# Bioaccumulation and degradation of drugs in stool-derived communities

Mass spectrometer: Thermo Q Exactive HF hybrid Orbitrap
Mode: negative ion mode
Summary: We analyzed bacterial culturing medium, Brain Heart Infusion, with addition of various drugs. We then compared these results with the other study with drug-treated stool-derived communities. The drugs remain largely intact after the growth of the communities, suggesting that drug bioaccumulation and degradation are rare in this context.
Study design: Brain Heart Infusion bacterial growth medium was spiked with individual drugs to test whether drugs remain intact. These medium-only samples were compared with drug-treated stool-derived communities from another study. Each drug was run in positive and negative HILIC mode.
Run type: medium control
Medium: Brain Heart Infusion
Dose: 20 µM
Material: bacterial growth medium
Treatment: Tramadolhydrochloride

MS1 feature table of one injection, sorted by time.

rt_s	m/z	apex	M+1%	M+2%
55	264.037	2.9e5	-	-
55	204.087	2.4e5	-	-
55	279.093	1.5e5	-	-
55	192.023	1.4e5	-	-
55	256.119	1.3e5	-	-
55	779.293	1.3e5	-	-
55	275.104	1.4e6	-	-
55	61.987	1.1e6	-	-
55	505.229	1.0e6	25	-
55	80.964	5.0e5	-	-
55	362.136	4.6e5	-	-
55	271.096	3.9e5	-	-
55	386.157	3.4e5	-	-
55	79.956	3.1e5	-	-
55	253.093	1.9e5	-	-
55	596.331	1.8e5	-	-
55	235.072	1.6e5	-	-
56	198.077	1.2e6	-	-
56	181.050	9.9e5	-	-
56	190.076	8.6e5	-	-
56	202.072	8.6e5	-	-
56	144.991	5.9e5	-	-
56	140.035	4.8e5	-	-
56	206.944	3.9e5	-	-
56	114.024	2.8e5	-	-
56	161.026	2.6e5	-	-
56	278.981	2.5e5	-	-
56	85.029	2.2e5	-	-
56	313.032	1.9e5	-	-
56	269.034	1.8e5	-	-
56	325.150	1.6e6	-	-
56	115.020	1.4e6	-	-
56	172.061	1.4e6	-	-
56	353.135	1.3e6	-	-
56	330.167	1.0e6	-	-
56	232.975	8.5e5	-	-
56	245.984	6.6e5	-	-
56	316.151	6.0e5	-	-
56	247.099	5.5e5	-	-
56	245.085	4.7e5	-	-
56	363.141	4.2e5	-	-
56	135.026	4.2e5	-	-
56	157.011	3.9e5	-	-
56	128.071	3.7e5	-	-
56	350.136	3.7e5	-	-
56	99.925	3.4e5	-	-
56	223.020	2.9e5	-	-
56	213.124	2.6e5	-	-
56	205.029	2.3e5	-	-
56	212.056	2.1e5	-	-
56	144.959	2.0e5	-	-
56	201.038	1.1e6	-	-
56	460.231	8.1e5	-	-
56	156.030	7.1e5	-	-
56	366.177	6.1e5	-	-
56	244.968	5.8e5	-	-
56	159.029	4.7e5	-	-
56	182.118	3.6e5	-	-
56	80.964	3.5e5	-	-
56	229.952	2.9e5	-	-
56	269.114	2.8e5	-	-
56	271.021	2.0e5	-	-
57	179.056	1.2e6	-	-
57	89.260	5.4e5	-	-
57	88.788	5.1e5	-	-
57	308.135	4.8e5	-	-
57	302.065	4.3e5	-	-
57	231.967	3.9e5	-	-
57	198.023	3.0e5	-	-
57	181.017	2.7e5	-	-
57	217.012	2.2e5	-	-
57	160.061	6.5e5	-	-
57	332.096	5.8e5	-	-
57	71.013	4.0e5	-	-
57	381.129	4.0e5	-	-
57	146.081	3.5e5	-	-
57	258.008	3.0e5	-	-
58	281.099	1.2e6	-	-
58	186.045	1.1e6	-	-
58	254.080	9.5e5	-	-
58	87.008	9.4e5	-	-
58	290.034	8.2e5	-	-
58	415.220	3.6e5	-	-
58	232.028	3.6e5	-	-
58	226.108	2.8e5	-	-
58	241.973	2.1e5	-	-
58	173.045	1.5e6	-	-
58	316.121	1.4e6	-	-
58	409.246	1.3e6	-	-
58	208.992	1.3e6	-	-
58	260.970	1.0e6	-	-
58	229.033	8.8e5	-	-
58	263.125	6.2e5	-	-
58	189.105	4.7e5	-	-
58	315.125	3.5e5	-	-
58	256.077	3.3e5	-	-
58	259.001	3.3e5	-	-
58	191.061	3.3e5	-	-
58	189.007	3.2e5	-	-
58	112.962	2.9e5	-	-
58	191.014	2.8e5	-	-
58	392.204	8.7e5	-	-
59	260.023	4.3e5	-	-
59	174.096	3.7e5	-	-
59	89.260	3.0e5	-	-
59	116.663	1.0e6	-	-
59	98.024	8.0e5	-	-
59	265.093	4.7e5	-	-
59	152.986	3.9e5	-	-
60	117.375	1.1e6	-	-
60	273.002	4.7e5	-	-
60	179.997	3.2e5	-	-
60	269.034	2.9e5	-	-
60	299.080	2.8e5	-	-
60	103.039	2.5e5	-	-
60	354.204	1.3e6	28	-
60	347.193	7.8e5	-	-
60	235.046	7.6e5	-	-
60	131.090	6.8e5	-	-
60	472.230	6.2e5	-	-
60	502.288	3.5e5	-	-
60	122.975	3.3e5	-	-
60	236.089	3.1e5	-	-
60	287.957	3.0e5	-	-
60	114.019	2.5e5	-	-
61	257.947	5.0e5	-	-
61	390.180	4.1e5	-	-
61	287.086	3.5e5	-	-
61	458.214	2.5e5	-	-
61	333.018	2.1e5	-	-
61	240.017	2.1e5	-	-
61	356.048	1.8e5	-	-
61	248.903	1.7e5	-	-
61	211.008	4.1e5	-	-
61	341.088	4.0e5	-	-
61	350.139	2.9e5	-	-
61	162.982	1.6e5	-	-
61	214.072	1.4e5	-	-
62	216.944	1.4e6	-	-
62	117.011	1.2e6	-	-
62	165.022	7.0e5	-	-
62	215.103	6.4e5	-	-
62	220.065	5.6e5	-	-
62	345.094	5.0e5	-	-
62	209.069	4.8e5	-	-
62	313.102	4.0e5	-	-
62	410.249	2.4e5	-	-
62	343.151	1.2e6	-	-
62	117.375	5.5e5	-	-
62	271.963	5.2e5	-	-
62	449.204	3.5e5	-	-
62	233.066	1.9e5	-	-
62	383.113	1.7e5	-	-
63	128.931	8.3e5	-	-
63	231.012	6.6e5	-	-
63	273.073	4.9e5	-	-
63	291.007	3.0e5	-	-
63	185.006	2.8e5	-	-
63	88.788	1.5e5	-	-
63	61.987	9.8e5	-	-
63	399.189	9.3e5	24	-
63	176.997	4.4e5	-	-
63	147.029	4.2e5	-	-
63	194.988	3.1e5	-	-
63	148.043	2.8e5	-	-
63	189.040	1.9e5	-	-
63	401.204	1.7e5	-	-
63	226.995	1.7e5	-	-
63	118.468	1.7e5	-	-
63	247.002	1.4e5	-	-
63	226.072	1.3e6	14	-
63	152.035	7.2e5	-	-
63	501.200	5.8e5	-	-
63	231.068	3.1e5	-	-
63	130.992	2.3e5	-	-
63	388.188	2.0e5	-	-
63	100.003	1.9e5	-	-
63	439.257	1.8e5	-	-
64	365.097	4.0e5	-	-
64	397.033	2.8e5	-	-
64	433.176	2.8e5	-	-
64	227.067	2.8e5	-	-
64	425.241	1.1e6	-	-
64	115.020	5.5e5	-	-
64	470.172	5.0e5	-	-
64	473.166	3.4e5	-	-
64	453.163	2.3e5	-	-
64	243.044	2.2e5	-	-
64	535.187	1.8e5	-	-
65	165.066	4.1e5	-	-
65	153.066	2.8e5	-	-
65	566.283	2.5e5	-	-
65	161.081	1.6e5	-	-
65	244.076	1.6e6	10	-
65	226.085	5.2e5	-	-
65	261.065	2.6e5	-	-
65	233.084	1.9e5	-	-
65	279.018	1.8e5	-	-
65	146.027	1.7e5	-	-
65	349.013	1.4e5	-	-
65	181.098	6.4e5	-	-
65	325.013	3.6e5	-	-
65	293.076	2.8e5	-	-
65	315.120	2.8e5	-	-
65	113.007	2.3e5	-	-
65	428.168	2.0e5	-	-
65	438.200	1.8e5	-	-
65	507.153	1.8e5	-	-
65	600.271	1.6e5	-	-
65	504.160	1.5e5	-	-
66	519.159	7.2e5	23	-
66	89.020	3.2e5	-	-
66	472.187	2.3e5	-	-
66	320.099	1.8e5	-	-
66	295.130	1.7e5	-	-
66	475.181	2.5e5	-	-
66	181.071	1.8e5	-	-
66	96.959	1.7e5	-	-
66	207.008	1.5e5	-	-
66	235.003	1.4e5	-	-
67	272.162	1.9e5	-	-
67	487.187	1.4e6	21	-
67	148.062	9.1e5	10	-
67	202.108	8.3e5	-	-
67	101.024	8.2e5	-	-
67	212.104	8.2e5	-	-
67	84.950	2.9e5	-	-
67	283.130	2.9e5	-	-
67	196.072	2.7e5	-	-
67	263.080	2.7e5	-	-
67	187.941	2.6e5	-	-
67	206.013	2.2e5	-	-
67	295.052	2.0e5	-	-
67	256.119	1.8e5	-	-
67	197.012	1.8e5	-	-
67	167.082	1.8e5	-	-
67	350.148	1.5e5	-	-
67	265.068	1.5e5	-	-
67	424.150	1.5e5	-	-
67	509.169	1.4e5	-	-
67	219.009	1.4e5	-	-
67	155.082	1.3e5	-	-
68	147.029	1.4e6	6	-
68	455.216	1.3e6	27	-
68	228.100	2.9e5	-	-
68	327.029	2.4e5	-	-
68	568.299	1.9e5	-	-
68	105.018	1.5e5	-	-
68	143.034	1.5e5	-	-
68	255.135	1.4e5	-	-
68	225.147	2.9e5	-	-
68	186.077	2.5e5	-	-
68	317.135	2.3e5	-	-
68	126.055	1.7e5	-	-
68	161.026	1.3e5	-	-
68	174.077	1.4e6	10	-
68	179.038	3.2e5	-	-
68	238.049	2.3e5	-	-
68	248.078	2.1e5	-	-
69	168.066	1.1e6	-	-
69	230.067	5.1e5	-	-
69	203.997	4.6e5	-	-
69	273.146	1.9e5	-	-
69	500.216	1.6e5	-	-
69	216.103	1.4e5	-	-
69	316.065	2.4e5	-	-
69	169.061	1.8e5	-	-
70	171.946	3.7e5	-	-
70	201.051	1.9e5	-	-
70	211.072	1.4e6	-	-
70	115.920	9.5e5	-	-
70	175.061	6.4e5	-	-
70	292.103	5.6e5	-	-
70	376.165	5.2e5	31	-
70	89.007	4.8e5	-	-
70	502.231	2.1e5	-	-
70	296.125	1.8e5	-	-
70	199.072	1.4e5	-	-
71	182.093	4.2e5	-	-
71	326.111	1.8e5	-	-
71	157.011	2.3e5	-	-
71	362.111	1.5e5	-	-
72	213.124	7.6e5	-	-
72	258.092	3.1e5	-	-
72	164.035	1.8e5	-	-
72	364.152	1.7e5	-	-
72	378.161	1.7e5	-	-
72	229.083	1.7e5	-	-
72	389.147	1.3e5	-	-
72	80.916	1.2e6	-	-
72	78.918	1.2e6	-	-
72	310.097	2.6e5	-	-
73	160.051	1.6e5	-	-
73	89.039	4.0e5	-	-
73	117.043	2.3e5	-	-
73	185.056	1.4e5	-	-
73	204.041	1.1e6	11	-
73	345.121	5.3e5	21	-
73	226.120	4.7e5	-	-
73	317.948	1.6e5	-	-
73	113.008	1.5e5	-	-
73	319.945	1.5e5	-	-
74	88.039	1.0e6	-	-
74	102.055	7.7e5	-	-
74	227.042	2.5e5	-	-
74	131.034	2.4e5	-	-
74	335.092	2.2e5	-	-
74	300.119	2.2e5	-	-
74	354.046	2.1e5	-	-
75	115.920	1.1e6	-	-
75	149.045	5.1e5	-	-
75	195.051	2.7e5	-	-
75	356.044	2.1e5	-	-
75	239.077	1.7e5	-	-
75	320.125	5.6e5	-	-
76	229.119	6.8e5	-	-
76	309.046	2.4e5	-	-
76	321.070	1.7e5	-	-
76	230.970	1.4e5	-	-
76	299.115	1.3e6	-	-
76	257.114	6.3e5	14	-
76	183.113	5.2e5	-	-
76	435.189	4.3e5	-	-
76	373.173	3.5e5	-	-
76	226.986	3.5e5	-	-
76	224.988	3.4e5	-	-
76	311.044	2.8e5	-	-
76	140.985	2.2e5	-	-
76	259.055	2.0e5	-	-
76	280.104	1.6e5	-	-
76	333.083	1.4e5	-	-
76	100.933	1.1e6	-	-
76	379.041	6.4e5	-	-
76	358.162	3.3e5	-	-
76	527.227	2.8e5	-	-
76	276.120	2.4e5	-	-
76	444.181	1.8e5	-	-
76	454.181	1.7e5	-	-
76	450.188	1.6e5	-	-
76	224.763	1.4e5	-	-
77	381.039	5.2e5	-	-
77	307.030	2.5e5	-	-
77	287.004	7.5e5	12	99
77	338.136	2.1e5	-	-
77	206.789	2.0e5	-	-
77	285.708	1.8e5	-	-
77	163.006	1.4e5	-	-
78	115.920	1.2e6	-	-
78	182.045	5.4e5	-	-
78	394.098	5.2e5	-	-
78	227.040	2.8e5	-	-
78	273.109	2.2e5	-	-
78	198.038	2.2e5	-	-
78	261.109	2.1e5	-	-
78	341.054	1.5e5	-	-
78	396.096	5.2e5	14	-
78	309.028	2.9e5	-	-
78	222.765	1.9e5	-	-
78	215.067	1.5e5	-	-
78	339.057	1.4e5	-	-
78	239.140	1.4e5	-	-
79	380.146	4.6e5	24	-
79	421.118	3.4e5	-	-
79	197.093	3.0e5	-	-
79	335.110	2.1e5	-	-
79	454.084	1.3e5	-	-
79	250.739	3.3e5	-	-
79	251.023	2.4e5	-	-
79	331.655	2.1e5	-	-
79	292.691	1.9e5	-	-
79	248.741	1.8e5	-	-
80	177.040	6.4e5	-	-
80	314.172	5.8e5	16	-
80	250.057	5.7e5	-	-
80	296.687	4.2e5	-	-
80	297.028	3.0e5	-	-
80	254.096	2.0e5	-	-
80	252.737	1.9e5	-	-
80	116.920	1.6e5	-	-
80	196.061	1.6e5	-	-
80	287.014	1.5e5	-	-
80	452.087	1.5e5	-	-
80	283.978	6.7e5	12	95
80	294.689	4.5e5	-	-
80	375.605	2.4e5	-	-
80	182.824	1.9e5	-	-
80	373.607	1.9e5	-	-
80	287.705	1.6e5	-	-
80	329.658	1.5e5	-	-
81	171.041	7.4e5	-	-
81	204.051	5.6e5	-	-
81	331.012	4.6e5	-	-
81	341.016	1.8e5	-	-
81	100.933	1.1e6	-	-
81	241.002	6.6e5	-	-
81	329.014	5.2e5	-	-
81	356.147	3.2e5	-	-
81	130.024	2.9e5	-	-
81	112.988	2.2e5	-	-
81	112.964	2.0e5	-	-
